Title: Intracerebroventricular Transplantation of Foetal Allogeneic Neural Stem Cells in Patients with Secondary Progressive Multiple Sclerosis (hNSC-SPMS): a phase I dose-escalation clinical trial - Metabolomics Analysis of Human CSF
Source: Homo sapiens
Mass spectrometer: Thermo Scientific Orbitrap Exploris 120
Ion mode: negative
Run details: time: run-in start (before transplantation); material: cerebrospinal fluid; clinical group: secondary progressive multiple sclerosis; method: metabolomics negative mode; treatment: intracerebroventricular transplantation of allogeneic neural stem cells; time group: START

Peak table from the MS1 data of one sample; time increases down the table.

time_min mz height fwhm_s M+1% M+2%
2.68 521.1371 3.3e5 2 - -
2.68 830.5918 3.1e5 4 49 -
2.68 792.5309 3.1e5 1 51 -
2.68 786.0540 3.1e5 1 - -
2.68 785.0533 2.9e5 1 - -
2.68 443.2423 2.8e5 2 - -
2.68 875.4939 2.4e5 2 - -
2.68 88.0040 2.4e5 2 - -
2.68 163.0400 2.4e5 1 - -
2.68 454.2740 2.3e5 1 - -
2.68 425.1853 2.2e5 2 - -
2.68 115.0401 2.1e5 2 - -
2.68 842.5909 1.9e5 3 - -
2.68 326.1878 1.9e5 8 - -
2.68 140.9861 1.8e5 2 - -
2.68 407.2657 1.7e5 3 - -
2.68 281.2486 1.6e5 9 - -
2.68 121.0295 1.6e5 3 - -
2.68 761.5812 1.6e5 6 - -
2.68 465.3073 1.5e5 10 - -
2.68 293.1793 1.4e5 8 - -
2.68 776.5609 1.4e5 1 - -
2.68 702.5165 1.3e5 4 - -
2.68 787.5326 1.3e5 6 - -
2.68 828.5755 1.3e5 9 - -
2.68 700.5286 1.2e5 2 - -
2.68 746.5129 1.2e5 1 - -
2.68 187.0976 1.2e5 1 - -
2.68 131.0350 1.2e5 3 - -
2.68 71.0139 1.1e5 4 - -
2.68 850.4904 1.1e5 6 - -
2.68 580.3632 1.0e5 5 - -
2.69 731.0665 7.6e5 2 63 44
2.69 136.8632 2.7e5 3 - -
2.69 134.0473 2.6e5 2 - -
2.69 159.9425 2.4e5 4 - -
2.69 791.5425 2.0e5 2 - -
2.69 107.9233 1.9e5 3 - -
2.69 769.0405 1.9e5 1 - -
2.69 129.0557 1.8e5 2 - -
2.69 146.9119 1.8e5 3 - -
2.69 149.0608 1.2e5 1 - -
2.69 597.3680 1.1e5 7 - -
2.69 241.2172 8.5e4 6 - -
2.69 115.9208 8.4e4 2 - -
2.69 218.8579 7.9e4 2 - -
2.69 287.9943 7.7e4 7 - -
2.69 93.0206 1.7e5 6 - -
2.69 463.0589 3.6e5 1 - -
2.69 431.0871 3.2e5 2 33 -
2.69 282.9951 1.1e5 2 - -
2.69 279.1636 9.2e4 8 - -
2.70 300.0256 1.2e6 1 9 -
2.70 372.0647 1.1e6 1 - -
2.70 373.0627 9.5e5 1 - -
2.70 389.0765 6.6e5 1 - -
2.70 431.0327 3.8e5 4 - -
2.70 167.0201 2.7e5 2 - -
2.70 589.0858 2.5e5 1 - -
2.70 315.0579 2.5e5 2 - -
2.70 298.0510 1.2e5 3 - -
2.70 648.1105 8.9e4 2 - -
2.70 92.0217 6.8e4 1 - -
2.70 857.0930 8.2e5 3 73 86
2.70 524.1119 1.9e5 2 - -
2.70 524.0625 1.4e5 1 - -
2.70 745.1177 1.4e5 2 - -
2.70 655.0686 1.4e5 3 - -
2.70 650.0899 1.4e5 2 - -
2.70 884.1111 9.5e4 2 - -
2.70 657.0475 7.6e4 2 - -
2.71 789.0354 1.4e6 1 76 53
2.71 731.1209 1.4e6 1 71 50
2.71 521.0829 1.0e6 2 42 25
2.71 65.0145 7.9e5 1 - -
2.71 595.1013 2.3e5 1 - -
2.71 649.0891 1.9e5 2 - -
2.71 761.1315 1.9e5 1 - -
2.71 876.5028 1.1e5 4 - -
2.71 821.1165 6.7e5 3 81 79
2.71 581.0493 1.7e5 2 - -
2.71 746.1189 1.5e5 2 58 -
2.71 424.0742 1.0e5 10 - -
2.71 789.5486 8.9e4 4 - -
2.72 507.0306 1.5e5 2 - -
2.72 432.0327 1.3e5 4 - -
2.72 579.3573 1.1e5 5 - -
2.72 851.4927 1.0e5 1 - -
2.72 115.0037 1.0e5 2 - -
2.72 874.1611 9.2e4 3 - -
2.72 225.0077 1.6e5 6 - -
2.72 135.0425 7.7e4 3 - -
2.72 885.5502 7.2e4 2 - -
2.73 391.3150 8.3e5 5 - -
2.73 366.2686 6.9e5 4 13 -
2.73 361.2595 6.6e5 1 20 -
2.73 159.9424 2.4e5 4 - -
2.73 136.8632 2.3e5 1 - -
2.73 353.2278 1.9e5 1 - -
2.73 655.1589 1.6e5 3 - -
